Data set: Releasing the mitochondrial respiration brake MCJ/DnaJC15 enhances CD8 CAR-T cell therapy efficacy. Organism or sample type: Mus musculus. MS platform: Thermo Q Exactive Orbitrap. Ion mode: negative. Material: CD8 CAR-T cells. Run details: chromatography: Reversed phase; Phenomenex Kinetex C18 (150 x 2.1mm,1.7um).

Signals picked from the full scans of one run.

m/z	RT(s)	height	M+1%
202.939	232	5.9e4	-
672.388	232	5.8e4	-
242.080	233	1.1e5	-
184.986	233	1.1e5	-
168.043	233	1.0e5	-
192.023	233	9.8e4	21
506.993	233	6.5e4	-
482.961	233	1.0e5	-
402.995	233	8.7e4	-
180.946	233	8.3e4	-
228.064	233	5.0e4	-
284.911	233	9.3e4	-
155.002	234	4.2e5	-
174.947	234	3.0e5	-
140.012	234	1.2e5	-
254.913	234	1.1e5	-
339.003	234	6.8e4	-
213.186	234	5.8e4	-
114.936	234	2.2e5	-
82.954	234	8.1e4	-
174.937	234	5.6e4	-
266.900	234	5.5e4	-
194.946	234	5.4e5	-
176.936	234	4.7e5	-
178.884	234	4.1e5	-
194.937	234	1.0e5	-
198.893	234	9.5e4	-
352.850	234	7.7e4	-
292.923	234	7.4e4	-
274.872	234	6.0e5	-
197.895	234	3.8e5	-
221.025	234	3.4e5	-
296.820	235	4.8e5	21
194.901	235	1.8e5	-
336.888	235	1.6e5	-
412.882	235	1.0e5	-
216.928	235	2.7e5	-
314.905	235	2.0e5	-
98.949	235	1.2e5	-
198.918	235	1.1e5	-
338.989	235	7.4e4	-
436.841	235	5.4e4	-
534.818	235	5.0e4	-
275.872	236	1.0e5	-
316.854	236	7.6e4	-
332.910	236	5.5e4	-
214.981	236	8.4e4	-
414.859	236	5.4e4	-
272.883	236	2.5e5	-
161.100	236	1.1e5	-
192.911	237	1.4e5	-
207.009	237	1.6e5	-
250.948	237	6.7e4	-
334.899	237	5.4e4	-
434.864	237	7.6e4	-
176.895	237	6.2e4	-
254.939	237	5.8e4	-
256.902	238	8.0e4	-
358.869	238	7.5e4	-
154.928	238	5.2e4	-
273.883	238	6.0e4	-
172.970	238	7.9e4	-
252.943	238	5.3e4	-
198.959	238	5.2e4	-
219.893	238	7.7e4	-
259.876	238	7.0e4	-
76.970	238	5.0e4	-
94.981	239	3.7e5	-
118.927	239	1.3e5	-
195.906	239	3.9e5	11
172.958	239	8.7e4	-
114.934	239	2.2e5	-
94.993	239	1.1e5	-
256.992	239	7.4e4	-
180.018	239	7.2e4	-
334.797	239	6.6e4	-
154.960	239	6.2e4	-
339.796	239	5.2e4	-
141.017	240	6.0e5	-
214.859	240	1.7e5	-
292.837	240	1.1e5	-
122.988	240	7.6e4	-
156.949	240	5.7e4	-
137.004	240	2.5e5	-
316.890	240	9.2e4	23
316.779	240	7.1e4	-
340.796	240	1.1e5	18
338.795	240	8.0e4	-
164.999	241	3.9e5	-
337.797	241	7.8e4	-
218.852	241	7.2e4	-
217.854	241	3.3e5	-
117.929	242	4.9e5	-
236.887	242	6.3e4	-
298.932	243	5.0e4	-
78.959	245	3.9e5	-
181.009	248	1.5e5	-
282.958	248	9.1e4	-
118.952	248	5.4e4	-
112.986	248	3.2e5	-
78.959	248	2.9e5	-
178.973	248	1.8e5	-
162.960	248	6.3e4	-
176.984	248	6.1e4	-
310.935	248	5.3e4	-
99.006	248	3.9e5	-
164.957	249	1.2e5	-
260.976	249	6.3e4	-
352.945	249	5.8e4	-
200.955	249	5.9e4	-
83.025	249	2.7e5	-
165.019	250	4.1e5	-
83.025	251	3.0e5	-
106.041	251	1.6e5	-
118.927	251	9.4e4	-
165.019	252	3.7e5	-
162.893	254	3.6e5	-
158.893	254	1.4e5	-
118.927	254	9.1e4	-
127.001	256	6.3e5	-
78.959	257	2.1e5	-
158.893	257	1.6e5	-
162.893	257	4.4e5	-
165.019	258	3.2e5	-
112.986	258	2.1e5	-
109.041	258	1.3e5	-
127.001	258	5.4e5	-
161.894	258	1.9e5	-
118.927	259	8.6e4	-
68.014	260	1.8e5	-
160.893	260	3.0e5	-
78.919	260	2.8e5	-
340.796	260	5.1e4	-
162.893	260	4.4e5	-
165.019	260	3.1e5	-
118.927	261	7.3e4	-
159.894	264	3.1e5	-
127.001	264	5.6e5	-
121.030	264	1.1e5	-
160.893	265	3.2e5	-
117.929	265	2.7e5	-
162.893	265	4.7e5	-
118.927	266	6.9e4	-
78.919	267	2.9e5	-
158.893	267	1.7e5	-
126.965	267	3.7e5	-
161.894	267	1.9e5	-
74.025	267	1.3e5	-
127.001	268	5.2e5	-
160.893	269	3.1e5	-
162.893	270	4.8e5	-
160.893	270	3.4e5	-
118.927	270	6.8e4	-
159.894	270	3.0e5	-
80.917	271	2.7e5	-
158.893	271	1.8e5	-
121.030	271	1.1e5	-
120.032	271	1.6e5	-
118.927	271	5.4e4	-
83.025	271	5.5e5	-
94.981	272	1.6e5	-
127.001	272	5.2e5	-
120.032	272	1.5e5	-
160.893	272	3.2e5	-
162.893	272	4.7e5	-
159.894	272	2.8e5	-
118.927	272	5.7e4	-
78.919	273	2.7e5	-
160.893	274	3.2e5	-
159.894	274	2.9e5	-
83.025	274	5.7e5	-
68.014	274	2.1e5	-
89.024	274	1.4e5	-
161.046	274	1.3e5	-
127.001	274	5.0e5	-
162.893	274	4.6e5	-
94.981	275	1.6e5	-
126.965	275	3.7e5	-
161.894	276	1.9e5	-
118.927	277	5.2e4	-
121.030	277	1.2e5	-
127.001	277	5.1e5	-
162.893	277	4.5e5	-
160.893	277	3.0e5	-
89.024	278	1.3e5	-
160.893	279	3.0e5	-
118.927	280	5.3e4	-
162.893	281	4.4e5	-
74.025	281	1.5e5	-
121.030	281	1.2e5	-
159.894	282	2.7e5	-
162.893	282	4.3e5	-
121.030	283	1.0e5	-
80.917	284	2.9e5	-
74.025	284	1.6e5	-
159.894	285	2.5e5	-
83.025	286	5.2e5	-
78.919	286	2.6e5	-
121.030	286	1.1e5	-
80.917	287	2.9e5	-
